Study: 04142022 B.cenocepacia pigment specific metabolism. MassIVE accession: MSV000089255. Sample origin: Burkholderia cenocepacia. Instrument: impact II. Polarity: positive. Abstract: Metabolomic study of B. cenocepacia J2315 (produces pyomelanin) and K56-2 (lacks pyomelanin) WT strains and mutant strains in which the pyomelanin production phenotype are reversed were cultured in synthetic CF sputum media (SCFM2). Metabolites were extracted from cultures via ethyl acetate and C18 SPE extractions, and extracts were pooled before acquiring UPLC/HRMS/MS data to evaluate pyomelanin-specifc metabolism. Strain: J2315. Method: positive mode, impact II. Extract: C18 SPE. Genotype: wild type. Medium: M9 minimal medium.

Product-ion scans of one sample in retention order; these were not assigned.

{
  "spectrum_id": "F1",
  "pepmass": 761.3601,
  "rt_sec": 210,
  "peaks": [[70.0647, 37], [215.1398, 46], [229.1565, 27], [247.1755, 71], [287.1311, 29], [385.2462, 54], [399.2188, 30], [441.1910, 48], [471.1826, 28], [489.1897, 34], [515.3164, 28], [707.3316, 26], [749.4040, 68], [761.3612, 999]]
}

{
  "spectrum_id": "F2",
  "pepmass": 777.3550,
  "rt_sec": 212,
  "peaks": [[215.1388, 122], [272.1617, 25], [287.1295, 333], [288.1319, 38], [356.1506, 48], [374.1611, 164], [375.1651, 25], [385.2438, 81], [399.2179, 35], [505.1825, 24], [655.2510, 36], [761.3597, 31], [777.3550, 999]]
}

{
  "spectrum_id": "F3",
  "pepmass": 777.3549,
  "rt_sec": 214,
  "peaks": [[70.0644, 32], [215.1384, 138], [229.1544, 27], [263.1727, 29], [272.1609, 43], [287.1295, 328], [288.1320, 41], [356.1509, 56], [374.1610, 140], [385.2453, 94], [655.2520, 39], [777.3550, 999]]
}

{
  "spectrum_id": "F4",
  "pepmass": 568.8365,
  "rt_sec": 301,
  "peaks": [[70.0641, 214], [86.0955, 62], [129.1012, 58], [133.0606, 42], [213.0871, 101], [226.1184, 179], [228.1701, 37], [230.1132, 999], [231.1167, 99], [243.1366, 43], [329.1818, 29], [339.2029, 65], [468.2461, 79], [568.8358, 261]]
}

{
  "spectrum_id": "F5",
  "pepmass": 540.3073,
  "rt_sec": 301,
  "peaks": [[70.0642, 276], [86.0957, 165], [155.1180, 82], [183.1127, 53], [186.1234, 59], [200.1392, 516], [211.1439, 60], [215.1390, 999], [216.1422, 107], [228.1338, 247], [308.1965, 62], [316.1887, 77], [426.7441, 72], [540.3078, 70]]
}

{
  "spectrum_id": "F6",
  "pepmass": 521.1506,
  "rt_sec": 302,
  "peaks": [[123.0660, 172], [167.0155, 115], [168.0233, 78], [169.0308, 46], [184.0190, 47], [213.0039, 96], [214.0111, 53], [215.9905, 52], [231.0140, 453], [232.0176, 48], [261.0979, 45], [291.1452, 999], [292.1483, 135], [521.1520, 549]]
}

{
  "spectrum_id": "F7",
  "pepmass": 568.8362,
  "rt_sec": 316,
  "peaks": [[70.0641, 230], [72.0797, 33], [86.0956, 47], [129.1017, 67], [133.0602, 51], [213.0863, 98], [226.1181, 186], [228.1697, 40], [230.1129, 999], [231.1158, 101], [329.1811, 34], [339.2025, 87], [468.2448, 105], [568.8362, 229]]
}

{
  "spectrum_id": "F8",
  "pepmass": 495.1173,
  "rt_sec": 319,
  "peaks": [[70.0640, 56], [110.0704, 78], [166.0600, 24], [199.0239, 238], [211.9955, 99], [213.0020, 31], [214.0111, 24], [227.0187, 170], [235.1185, 999], [236.1214, 117], [245.9837, 84], [261.0067, 307], [262.0107, 36], [495.1169, 227]]
}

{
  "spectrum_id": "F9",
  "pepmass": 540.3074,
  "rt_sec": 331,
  "peaks": [[70.0640, 325], [86.0957, 203], [155.1180, 105], [183.1124, 76], [183.1495, 60], [200.1392, 493], [201.1421, 52], [215.1388, 999], [216.1423, 105], [228.1337, 262], [308.1971, 73], [316.1871, 96], [426.7468, 57], [540.3080, 64]]
}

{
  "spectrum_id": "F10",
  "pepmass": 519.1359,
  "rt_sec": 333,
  "peaks": [[70.0644, 103], [86.0951, 60], [110.0700, 51], [181.0854, 166], [303.0378, 50], [315.0358, 141], [393.1531, 51], [415.0920, 78], [425.1288, 60], [443.0830, 157], [457.1008, 61], [501.1248, 67], [504.1141, 107], [519.1346, 999]]
}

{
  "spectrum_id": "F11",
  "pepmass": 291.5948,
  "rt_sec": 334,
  "peaks": [[123.0658, 999], [216.0472, 373], [229.1079, 172], [230.1161, 407], [233.1041, 224], [234.0034, 269], [244.0418, 431], [245.0468, 165], [245.1022, 423], [257.1025, 274], [258.0574, 165], [261.0971, 778], [275.1129, 500], [277.0226, 167]]
}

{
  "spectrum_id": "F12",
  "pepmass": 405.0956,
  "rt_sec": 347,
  "peaks": [[70.0643, 11], [285.0923, 11], [314.0948, 18], [315.1011, 15], [316.1099, 37], [331.0969, 30], [332.1022, 17], [342.0888, 12], [359.0923, 90], [360.0994, 115], [361.1051, 51], [387.0874, 170], [388.0899, 40], [405.0970, 999]]
}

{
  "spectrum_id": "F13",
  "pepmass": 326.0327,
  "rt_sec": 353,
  "peaks": [[70.0640, 54], [244.0434, 60], [245.0507, 46], [250.0349, 54], [261.9991, 47], [263.0064, 43], [277.0219, 66], [278.0303, 449], [279.0364, 57], [295.9862, 236], [310.0026, 328], [311.0077, 117], [326.0335, 999]]
}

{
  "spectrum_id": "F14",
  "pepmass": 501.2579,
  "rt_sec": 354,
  "peaks": [[70.0643, 208], [86.0955, 45], [123.0430, 50], [123.0657, 115], [139.0213, 41], [155.0815, 43], [167.0156, 140], [171.0470, 102], [181.0847, 42], [183.1494, 46], [215.0193, 321], [230.1131, 424], [231.1160, 39], [291.1450, 999]]
}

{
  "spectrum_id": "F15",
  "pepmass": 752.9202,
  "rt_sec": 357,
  "peaks": [[70.0641, 122], [173.1287, 55], [215.1387, 999], [216.1417, 103], [226.1184, 176], [230.1130, 68], [316.1860, 142], [340.1610, 309], [425.2493, 82], [453.2445, 180], [638.3500, 95], [653.3596, 599], [654.3648, 225], [752.9205, 463]]
}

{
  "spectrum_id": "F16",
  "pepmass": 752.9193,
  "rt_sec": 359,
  "peaks": [[70.0641, 136], [173.1276, 58], [215.1385, 999], [216.1415, 108], [226.1180, 185], [230.1137, 64], [316.1863, 139], [340.1618, 295], [425.2514, 85], [453.2462, 200], [638.3499, 76], [653.3607, 469], [654.3640, 160], [752.9216, 378]]
}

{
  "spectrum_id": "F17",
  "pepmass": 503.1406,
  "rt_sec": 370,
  "peaks": [[70.0639, 53], [123.0666, 77], [181.0855, 188], [185.0091, 127], [215.0191, 67], [254.0421, 42], [291.1448, 398], [317.0527, 306], [318.0545, 43], [413.1279, 71], [427.1428, 96], [428.1504, 78], [475.1472, 54], [503.1414, 999]]
}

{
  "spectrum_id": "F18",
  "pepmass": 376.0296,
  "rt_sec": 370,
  "peaks": [[70.0641, 96], [303.0374, 45], [315.0010, 136], [316.0091, 460], [317.0134, 84], [330.0258, 535], [331.0303, 137], [331.0972, 66], [359.0905, 107], [376.0312, 999]]
}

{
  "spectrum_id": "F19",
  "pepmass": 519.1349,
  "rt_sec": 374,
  "peaks": [[70.0641, 70], [110.0712, 73], [181.0859, 151], [232.0967, 49], [238.0905, 66], [303.0382, 57], [315.0370, 210], [318.0242, 97], [421.1503, 52], [425.1300, 82], [453.1237, 375], [454.1252, 100], [501.1265, 111], [519.1355, 999]]
}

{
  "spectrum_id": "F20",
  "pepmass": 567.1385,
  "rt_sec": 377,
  "peaks": [[70.0646, 59], [123.0652, 39], [210.9876, 35], [230.1134, 99], [243.9673, 381], [244.9721, 61], [258.9921, 79], [261.9778, 43], [277.0017, 639], [278.0056, 57], [279.0008, 49], [291.1449, 999], [292.1487, 128], [567.1399, 540]]
}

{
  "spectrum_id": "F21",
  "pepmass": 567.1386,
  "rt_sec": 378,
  "peaks": [[70.0641, 36], [123.0649, 52], [230.1130, 60], [243.9678, 355], [244.9728, 52], [245.9634, 35], [258.9915, 71], [261.9778, 42], [277.0022, 559], [278.0050, 80], [278.9984, 51], [291.1444, 999], [292.1489, 123], [567.1385, 539]]
}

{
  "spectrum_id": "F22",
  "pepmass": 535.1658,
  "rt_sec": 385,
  "peaks": [[70.0640, 63], [123.0660, 73], [183.0470, 369], [184.0501, 36], [211.0428, 54], [229.1555, 56], [230.0058, 34], [245.0304, 462], [246.0325, 50], [291.1454, 999], [292.1479, 136], [326.2078, 56], [533.1518, 73], [535.1670, 160]]
}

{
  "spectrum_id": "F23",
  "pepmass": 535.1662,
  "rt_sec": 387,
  "peaks": [[70.0644, 87], [123.0672, 74], [181.0864, 48], [183.0473, 337], [211.0432, 64], [229.1548, 49], [230.0061, 49], [245.0301, 431], [246.0327, 47], [291.1454, 999], [292.1489, 125], [326.2064, 56], [533.1523, 128], [535.1658, 171]]
}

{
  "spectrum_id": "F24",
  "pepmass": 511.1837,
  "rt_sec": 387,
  "peaks": [[70.0642, 180], [72.0795, 36], [86.0957, 49], [116.0700, 48], [171.1495, 37], [199.0237, 203], [211.9969, 101], [215.1395, 59], [227.0200, 174], [245.1140, 139], [245.9834, 77], [261.0076, 999], [262.0097, 112], [263.0028, 107]]
}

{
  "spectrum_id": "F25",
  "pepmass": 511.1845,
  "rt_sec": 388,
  "peaks": [[70.0646, 108], [72.0801, 46], [86.0958, 38], [199.0241, 242], [211.9963, 94], [215.0191, 38], [215.1397, 47], [226.1182, 37], [227.0195, 178], [245.1125, 121], [245.9850, 67], [261.0071, 999], [262.0091, 111], [263.0031, 137]]
}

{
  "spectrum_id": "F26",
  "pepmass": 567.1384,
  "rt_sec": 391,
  "peaks": [[70.0641, 32], [123.0658, 53], [243.9681, 385], [244.9720, 67], [245.9647, 31], [258.9914, 72], [261.9785, 51], [277.0020, 602], [278.0041, 66], [278.9976, 42], [291.1451, 999], [292.1484, 113], [565.1212, 33], [567.1392, 533]]
}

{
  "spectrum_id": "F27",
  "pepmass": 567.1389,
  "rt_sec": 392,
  "peaks": [[70.0645, 26], [123.0664, 61], [211.9958, 26], [243.9678, 391], [244.9728, 62], [245.9659, 40], [258.9915, 87], [261.9791, 53], [277.0018, 581], [278.0048, 59], [278.9994, 49], [291.1450, 999], [292.1476, 129], [567.1385, 416]]
}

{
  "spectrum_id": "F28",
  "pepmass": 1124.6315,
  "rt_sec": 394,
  "peaks": [[342.1805, 101], [344.1810, 113], [454.2301, 41], [455.2646, 116], [472.2404, 57], [583.3235, 326], [584.3265, 98], [653.4024, 39], [781.4596, 154], [782.4634, 67], [926.4969, 383], [927.4993, 191], [928.5030, 47], [1124.6332, 999]]
}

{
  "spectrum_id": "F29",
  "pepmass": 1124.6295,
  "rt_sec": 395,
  "peaks": [[342.1812, 96], [344.1815, 106], [454.2303, 47], [455.2651, 124], [472.2395, 61], [583.3238, 328], [584.3275, 103], [653.4019, 42], [781.4599, 142], [782.4634, 68], [926.4971, 365], [927.4985, 179], [928.5020, 50], [1124.6350, 999]]
}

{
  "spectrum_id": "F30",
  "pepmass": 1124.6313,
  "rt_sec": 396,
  "peaks": [[342.1808, 98], [344.1811, 125], [454.2297, 51], [455.2645, 130], [472.2395, 67], [583.3233, 392], [584.3263, 130], [653.4017, 54], [781.4594, 189], [782.4628, 78], [926.4967, 431], [927.4991, 210], [928.5031, 54], [1124.6333, 999]]
}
